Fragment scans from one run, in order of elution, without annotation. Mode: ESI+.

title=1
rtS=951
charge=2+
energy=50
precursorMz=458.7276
peak_mz  Abund
129.1018  999
141.0660  558
147.6535  458
168.3348  582
228.4054  697
228.4286  855
244.3534  540
432.2216  765
634.6596  527

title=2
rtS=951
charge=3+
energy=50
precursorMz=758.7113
peak_mz  Abund
228.4018  999
228.4343  828
384.1202  81
449.8243  85
551.7587  86
608.3129  91
911.4316  115

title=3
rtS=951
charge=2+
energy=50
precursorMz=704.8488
peak_mz  Abund
215.5664  325
228.4133  999
279.0331  307
280.6918  303
704.8499  648
712.0153  345
1178.1733  368
1221.4432  430

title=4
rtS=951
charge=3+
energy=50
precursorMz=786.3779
peak_mz  Abund
228.4039  999
228.4364  537
541.6366  177
685.8120  163

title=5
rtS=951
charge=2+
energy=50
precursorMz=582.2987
peak_mz  Abund
127.0865  240
143.0821  284
155.0810  158
158.0926  112
171.0768  327
197.1034  284
214.1320  124
228.3984  227
228.4291  400
386.9938  110
582.2986  999
651.3268  133
683.3384  155
950.4545  233

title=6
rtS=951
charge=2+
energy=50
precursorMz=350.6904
peak_mz  Abund
84.0807  999
91.3370  393
134.6759  351
228.4279  954
329.1586  868
355.2488  409
457.2111  775
545.1566  427
637.4790  444

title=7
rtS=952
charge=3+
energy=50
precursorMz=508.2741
peak_mz  Abund
186.8920  54
205.0199  52
228.4173  999
313.9328  57
323.8138  53
528.0403  55
553.4641  63
755.9089  52
939.9673  59
945.5599  59
981.6223  53
1382.2670  53
1446.7131  63
1483.5106  58

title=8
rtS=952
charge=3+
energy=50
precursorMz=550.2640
peak_mz  Abund
162.8614  112
228.4122  999
332.2608  107
664.8198  138
780.4353  140
1059.8259  153
1170.1556  129
1209.2512  130
1449.3917  114

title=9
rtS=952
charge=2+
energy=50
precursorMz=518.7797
peak_mz  Abund
127.0876  185
129.1023  378
137.5649  186
143.3548  147
161.2901  199
228.3987  363
228.4292  999
348.6564  175
425.1064  196
552.2874  643
719.5945  185

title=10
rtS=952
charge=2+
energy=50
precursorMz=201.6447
peak_mz  Abund
56.7058  288
60.4565  289
86.0966  998
108.5439  318
121.0811  320
142.7240  290
176.2748  330
181.7718  299
228.4240  999

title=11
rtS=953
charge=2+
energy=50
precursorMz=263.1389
peak_mz  Abund
56.0493  85
69.0699  84
70.0651  999
84.0445  340
84.0809  642
86.0960  385
102.0552  116
110.0713  411
130.0502  87
176.4182  83
221.8371  81
228.4079  336
231.1256  107
249.1346  234

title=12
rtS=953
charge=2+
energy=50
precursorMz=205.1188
peak_mz  Abund
50.7314  451
53.0104  436
53.7455  414
70.0651  999
96.4553  410
107.0488  452
130.0950  449
152.2424  481
169.0319  472
172.1463  480
201.8969  430
228.4296  845
296.2078  521

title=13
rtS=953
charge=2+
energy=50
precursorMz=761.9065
peak_mz  Abund
228.3979  589
228.4282  999
243.1783  267
280.8443  284
293.0716  279
352.8953  304
473.2961  288
645.2192  343

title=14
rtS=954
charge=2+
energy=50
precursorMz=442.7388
peak_mz  Abund
94.9577  220
96.8864  211
110.0718  248
129.1021  527
210.9845  226
211.4135  214
228.4189  999
442.7442  354

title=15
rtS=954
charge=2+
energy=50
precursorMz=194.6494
peak_mz  Abund
70.1500  62
84.0806  999
86.0965  204
89.1168  61
97.9270  67
129.1019  75
228.4074  148

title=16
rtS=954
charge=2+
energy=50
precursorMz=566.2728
peak_mz  Abund
129.1024  999
166.6521  422
191.9773  455
228.4106  737
582.9537  402

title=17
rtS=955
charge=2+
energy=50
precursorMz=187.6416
peak_mz  Abund
72.0807  145
84.0806  999
129.1021  78
130.0862  128
147.1126  116

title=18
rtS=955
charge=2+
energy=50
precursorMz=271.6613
peak_mz  Abund
68.2819  53
70.0650  999
70.3517  53
113.6468  53
121.3585  56
160.7627  54
169.1081  49
173.0922  60
175.1186  55
228.4102  568
234.6375  88
256.8423  49
280.7892  55

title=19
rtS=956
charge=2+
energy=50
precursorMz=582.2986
peak_mz  Abund
171.0769  335
189.4159  212
191.6151  192
212.3219  210
228.4171  999
1067.7448  241

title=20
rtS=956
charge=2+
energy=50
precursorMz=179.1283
peak_mz  Abund
56.0495  42
72.0807  143
84.0807  999
85.0839  90
129.1021  59
130.0861  104
147.1127  94
228.4176  178

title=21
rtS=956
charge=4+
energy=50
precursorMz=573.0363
peak_mz  Abund
228.4174  999
234.7649  74
474.0037  74
568.2880  83

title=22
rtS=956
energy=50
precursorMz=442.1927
peak_mz  Abund
58.0650  313
70.0651  633
84.0809  869
110.0716  999
110.0959  352
156.0768  538
440.1337  330

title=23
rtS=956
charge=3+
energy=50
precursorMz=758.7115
peak_mz  Abund
228.4078  999
228.4390  260

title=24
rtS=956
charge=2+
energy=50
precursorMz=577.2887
peak_mz  Abund
122.5009  88
162.6371  89
187.1065  108
228.4244  999
577.2883  122

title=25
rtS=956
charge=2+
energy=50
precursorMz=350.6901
peak_mz  Abund
80.4556  124
82.4378  106
84.0808  189
226.8191  117
228.4182  999
228.5325  132
457.2187  153

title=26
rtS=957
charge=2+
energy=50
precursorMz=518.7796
peak_mz  Abund
129.1022  661
164.1710  219
196.9219  201
227.3499  189
228.4030  999
228.4346  570
495.7895  210
791.4139  246

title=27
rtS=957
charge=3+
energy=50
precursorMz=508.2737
peak_mz  Abund
153.0731  513
228.4037  999
244.1197  469
306.2625  454
433.0524  491
1500.0759  523

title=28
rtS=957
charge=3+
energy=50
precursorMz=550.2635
peak_mz  Abund
186.1012  70
206.7093  66
217.7722  73
228.4116  999
252.3271  80
912.8500  74

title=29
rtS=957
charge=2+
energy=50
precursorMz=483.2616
peak_mz  Abund
108.4272  127
129.1019  134
129.4327  134
228.4017  999
228.4346  847
293.5543  113
643.9146  123
721.0199  128
825.5329  119

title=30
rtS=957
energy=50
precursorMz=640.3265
peak_mz  Abund
70.0650  951
80.6479  193
93.6430  199
228.3239  217
228.3740  429
228.4289  999
473.5358  217

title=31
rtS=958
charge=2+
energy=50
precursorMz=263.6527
peak_mz  Abund
56.0494  133
69.0698  146
70.0649  727
84.0444  501
84.0807  999
86.0963  742
102.0551  288
110.0711  498
130.0499  188
148.0614  103
166.0610  92
228.4256  129
231.1245  164
249.1340  193

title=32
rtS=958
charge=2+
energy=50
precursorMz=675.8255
peak_mz  Abund
177.0935  222
228.4072  999
228.4378  314
1077.1410  303

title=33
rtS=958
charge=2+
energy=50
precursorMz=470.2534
peak_mz  Abund
213.5555  754
228.4193  999
566.1758  691

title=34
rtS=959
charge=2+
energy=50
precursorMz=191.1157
peak_mz  Abund
63.8302  62
70.0650  999
70.2597  61
76.9948  65
84.0807  273
88.4090  57
110.0710  377
156.0770  266
195.1000  61
228.4065  225

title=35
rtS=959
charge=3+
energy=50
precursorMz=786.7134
peak_mz  Abund
228.4183  999
929.9023  185

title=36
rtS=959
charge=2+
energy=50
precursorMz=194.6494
peak_mz  Abund
55.6043  209
69.6221  165
70.5441  178
77.6728  156
84.0808  908
87.1265  169
92.9528  153
98.1268  151
139.5088  152
228.4010  884
228.4334  999

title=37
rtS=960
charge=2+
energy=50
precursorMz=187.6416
peak_mz  Abund
72.0807  145
84.0807  999
129.1023  90
130.0862  139
147.1128  116

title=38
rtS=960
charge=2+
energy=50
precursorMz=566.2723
peak_mz  Abund
129.1021  999
228.4192  835
347.3074  295
435.8907  294
470.4052  287
946.4301  359

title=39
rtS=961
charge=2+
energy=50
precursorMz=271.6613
peak_mz  Abund
58.2623  69
70.0651  999
127.0862  77
228.4065  444
239.8447  70
371.2097  69
504.9125  85

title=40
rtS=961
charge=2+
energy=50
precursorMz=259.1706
peak_mz  Abund
56.0494  49
84.0443  150
84.0806  999
85.0839  79
86.0963  165
102.0548  45
129.1021  125

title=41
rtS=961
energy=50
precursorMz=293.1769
peak_mz  Abund
60.9832  102
70.0649  999
84.0807  361
117.0537  98

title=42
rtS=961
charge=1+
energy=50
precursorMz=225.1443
peak_mz  Abund
70.0653  718
82.0653  782
153.1391  859
181.1334  999

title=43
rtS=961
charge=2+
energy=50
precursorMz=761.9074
peak_mz  Abund
183.6996  205
188.5479  181
224.5126  227
228.3878  741
228.4031  999
228.4536  769
314.7585  203
443.8309  229
915.6270  215

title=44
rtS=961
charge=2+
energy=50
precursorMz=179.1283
peak_mz  Abund
56.0494  41
72.0807  161
84.0807  999
129.1022  68
130.0862  129
147.1127  102

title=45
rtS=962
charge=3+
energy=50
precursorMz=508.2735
peak_mz  Abund
228.4185  999
279.1363  174
289.6935  193
310.6517  181
465.3283  184
1067.9557  212

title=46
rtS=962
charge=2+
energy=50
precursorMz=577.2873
peak_mz  Abund
228.4016  999
228.4340  899
555.8868  97
560.0995  115
653.3726  111

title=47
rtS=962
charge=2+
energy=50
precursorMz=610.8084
peak_mz  Abund
180.5186  216
228.4043  999
228.4354  424
231.7783  223
312.5520  206
797.5214  232

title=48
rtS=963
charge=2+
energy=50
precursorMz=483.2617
peak_mz  Abund
129.1017  361
228.4163  999
381.8336  304

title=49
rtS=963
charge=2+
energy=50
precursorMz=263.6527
peak_mz  Abund
60.9917  91
66.9427  86
70.0649  999
74.6927  86
84.0444  285
84.0808  416
86.0964  243
106.1477  96
110.0715  223
130.0504  175
199.8419  87
228.4259  440
249.1347  90
352.3747  78

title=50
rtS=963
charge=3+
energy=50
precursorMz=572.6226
peak_mz  Abund
228.4281  999
422.9165  270
757.6550  252
909.7655  271

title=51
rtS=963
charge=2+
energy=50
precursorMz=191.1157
peak_mz  Abund
53.9898  93
57.9388  101
70.0650  999
75.2347  93
84.0807  317
95.5867  91
96.9230  84
105.6156  89
110.0713  390
156.0770  335
159.5356  89
174.7298  78
228.4178  352

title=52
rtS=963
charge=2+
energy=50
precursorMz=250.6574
peak_mz  Abund
56.0495  74
84.0444  142
84.0806  999
86.0964  169
102.0548  60
110.0710  113
129.1018  125
228.4184  113

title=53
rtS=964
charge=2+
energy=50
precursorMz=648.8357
peak_mz  Abund
152.7394  59
156.4642  73
228.3976  416
228.4297  999
677.4229  75

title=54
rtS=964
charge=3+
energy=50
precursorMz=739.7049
peak_mz  Abund
206.9823  541
224.8848  482
228.4220  999
294.8308  545
423.8557  537
911.4297  556
988.4644  901
1006.2159  532

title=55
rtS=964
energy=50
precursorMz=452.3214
peak_mz  Abund
225.8840  813
238.8677  993
294.7034  813
407.2679  999

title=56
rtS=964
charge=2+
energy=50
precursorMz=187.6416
peak_mz  Abund
56.0493  42
72.0807  153
84.0806  999
129.1022  83
130.0861  114
147.1126  118

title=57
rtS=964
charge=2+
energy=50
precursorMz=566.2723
peak_mz  Abund
129.1025  999
228.4026  830
228.4316  873
244.9458  391
353.4127  547
447.3574  501
485.4199  425
498.0816  485
723.6109  413
882.4717  419
1083.3737  417

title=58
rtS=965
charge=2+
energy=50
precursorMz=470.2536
peak_mz  Abund
110.7501  96
139.9783  125
228.4057  999
228.4377  380
242.9046  104
280.6703  97
325.0378  111

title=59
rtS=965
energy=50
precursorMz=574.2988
peak_mz  Abund
68.0493  422
70.0650  999
84.0807  599
86.0604  949
86.0968  429
131.8316  436
398.9262  457

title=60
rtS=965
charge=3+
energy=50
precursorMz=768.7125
peak_mz  Abund
228.3745  328
228.4282  999
451.6857  185
724.7598  190
1133.6794  170
1492.5339  214

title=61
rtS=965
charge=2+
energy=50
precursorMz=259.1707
peak_mz  Abund
84.0443  157
84.0806  999
86.0963  186
102.0549  65
129.1022  144
130.0498  47

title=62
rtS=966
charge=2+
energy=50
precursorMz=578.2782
peak_mz  Abund
127.0869  877
133.5995  356
143.0825  403
171.0759  360
211.8352  378
228.4050  766
228.4302  558
263.6722  378
578.2793  999

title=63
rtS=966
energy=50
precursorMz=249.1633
peak_mz  Abund
70.0651  999
83.4127  125
84.0809  186
84.4720  125
89.3222  101
94.7544  97
112.0871  136
228.4167  795

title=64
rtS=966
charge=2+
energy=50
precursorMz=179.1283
peak_mz  Abund
55.0542  47
56.0495  41
72.0808  171
84.0806  999
129.1025  84
130.0858  134
147.1124  122
228.4012  156
228.4333  171

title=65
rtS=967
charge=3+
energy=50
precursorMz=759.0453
peak_mz  Abund
228.4174  999
697.5959  53
844.6070  76
1210.9019  57

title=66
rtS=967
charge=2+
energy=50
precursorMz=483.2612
peak_mz  Abund
129.1022  297
228.4034  999
228.4343  653
275.6407  273
311.5603  269
320.9636  246

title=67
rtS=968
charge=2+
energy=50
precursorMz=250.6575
peak_mz  Abund
63.3705  47
69.0698  55
70.0650  100
84.0444  97
84.0806  999
86.0962  209
110.0710  257
129.1023  147
130.0504  45
175.5780  44
178.4356  46
228.4056  97
228.4331  85
426.0252  47

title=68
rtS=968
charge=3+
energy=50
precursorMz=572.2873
peak_mz  Abund
158.6187  204
228.4106  999
412.2816  185
500.0035  210
1298.2546  206

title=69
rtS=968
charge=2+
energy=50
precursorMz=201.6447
peak_mz  Abund
55.0542  274
60.0557  104
70.0649  178
72.0807  999
73.0841  65
84.0806  464
116.0703  74
129.1025  61
175.1186  225
228.4018  119
228.4346  111
303.2148  108

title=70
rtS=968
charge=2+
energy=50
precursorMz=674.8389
peak_mz  Abund
148.4060  196
197.1044  297
228.4261  550
361.1077  172
674.8431  999
1181.9574  208

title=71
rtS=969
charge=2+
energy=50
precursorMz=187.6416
peak_mz  Abund
56.0492  43
70.0648  54
72.0807  168
84.0807  999
129.1025  89
130.0863  125
147.1128  78
170.2574  40
190.5101  42
228.4179  396
245.5184  40
246.1805  46
280.7849  44

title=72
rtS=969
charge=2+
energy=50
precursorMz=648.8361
peak_mz  Abund
140.7755  252
171.0764  314
228.4095  999
330.3817  294
498.1456  296
802.4302  268

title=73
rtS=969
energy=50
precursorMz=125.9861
peak_mz  Abund
69.0326  688
84.9596  999
88.8277  595

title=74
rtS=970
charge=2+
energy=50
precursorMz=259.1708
peak_mz  Abund
84.0444  175
84.0807  999
86.0964  170
102.0550  56
129.1023  167
130.0501  56

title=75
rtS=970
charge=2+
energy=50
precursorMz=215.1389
peak_mz  Abund
70.0650  999
72.0808  53

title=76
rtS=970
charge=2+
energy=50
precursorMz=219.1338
peak_mz  Abund
51.7310  130
56.0497  202
56.6029  140
60.0445  370
62.4450  162
72.0807  385
74.0599  999
85.0329  135
86.0962  328
132.1026  186
211.8683  134
228.4058  233

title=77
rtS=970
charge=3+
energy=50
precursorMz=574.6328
peak_mz  Abund
171.0774  58
188.2523  50
228.4104  999
228.4422  125
460.7920  59
805.8175  56
1035.0620  57
1524.2343  57

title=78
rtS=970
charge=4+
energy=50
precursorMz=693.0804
peak_mz  Abund
196.6234  180
228.4112  999
331.6360  166
428.5583  157
495.6686  163
1302.1805  194
1535.6705  181
1835.4756  199

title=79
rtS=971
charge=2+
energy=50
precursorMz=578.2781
peak_mz  Abund
127.0868  328
137.0053  231
164.4956  240
178.2564  240
228.4016  899
228.4335  999
237.3845  241
578.2782  371

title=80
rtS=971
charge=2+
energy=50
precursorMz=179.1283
peak_mz  Abund
66.7197  92
72.0809  153
72.3175  99
76.6316  100
84.0808  999
87.3736  92
110.9487  96
112.3728  113
130.0856  112
164.1928  109
228.3984  252
228.4301  412
236.5829  116

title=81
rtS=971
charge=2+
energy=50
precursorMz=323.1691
peak_mz  Abund
70.0650  174
82.0653  111
84.0806  127
86.8310  107
109.6535  125
128.0705  181
228.3957  290
228.4273  999
245.6259  114
273.4969  98
293.5656  118
330.0392  106
369.2098  107
438.9651  107

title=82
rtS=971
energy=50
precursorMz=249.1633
peak_mz  Abund
68.5681  233
70.0651  999
72.0808  286
74.0602  280
228.4292  491

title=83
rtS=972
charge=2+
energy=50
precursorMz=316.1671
peak_mz  Abund
70.0651  434
73.5280  107
76.3509  115
84.0810  207
153.4351  105
228.4180  999
391.2639  113

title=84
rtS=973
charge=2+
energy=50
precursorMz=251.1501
peak_mz  Abund
70.0652  115
74.8699  87
78.9269  76
84.0807  438
86.0965  310
110.0711  999
166.0612  180
178.1342  320
199.5383  74
223.1563  133
228.3963  344
228.4284  968
228.5759  79
251.1495  533

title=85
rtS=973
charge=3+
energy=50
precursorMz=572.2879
peak_mz  Abund
209.3589  236
228.3999  557
228.4316  999
240.2445  269
858.0395  259
1321.3157  252

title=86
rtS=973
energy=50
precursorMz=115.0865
peak_mz  Abund
70.0650  999
115.0862  111

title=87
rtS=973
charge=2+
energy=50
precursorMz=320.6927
peak_mz  Abund
69.8401  124
84.0803  730
84.4962  135
98.4917  124
103.5042  136
110.0709  642
129.1026  232
138.6697  182
157.6303  120
194.3139  131
228.4180  999
308.6371  117
459.8469  130

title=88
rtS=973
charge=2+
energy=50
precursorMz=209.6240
peak_mz  Abund
70.0651  808
84.0445  267
84.0805  999
88.2348  220
93.0784  194
94.5453  186
98.3027  233
144.6797  211
191.1002  215
228.4282  421
310.1340  215
351.8974  196

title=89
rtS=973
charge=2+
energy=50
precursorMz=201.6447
peak_mz  Abund
55.0542  255
60.0555  72
70.0649  148
72.0807  999
84.0807  331
116.0710  45
129.1024  52
175.1186  179
228.4241  139
303.2130  145

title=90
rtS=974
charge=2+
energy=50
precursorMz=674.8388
peak_mz  Abund
143.0814  167
170.0642  100
171.0768  197
197.1040  236
228.4059  999
228.4376  353
270.9276  128
476.7778  102
484.7031  104
674.8380  874
707.8854  106
791.1321  133

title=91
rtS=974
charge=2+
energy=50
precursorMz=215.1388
peak_mz  Abund
70.0650  999
215.1389  51

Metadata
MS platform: Thermo Orbitrap Exploris 240
Run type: pooled QC
This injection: material: Bacterial cells
Study: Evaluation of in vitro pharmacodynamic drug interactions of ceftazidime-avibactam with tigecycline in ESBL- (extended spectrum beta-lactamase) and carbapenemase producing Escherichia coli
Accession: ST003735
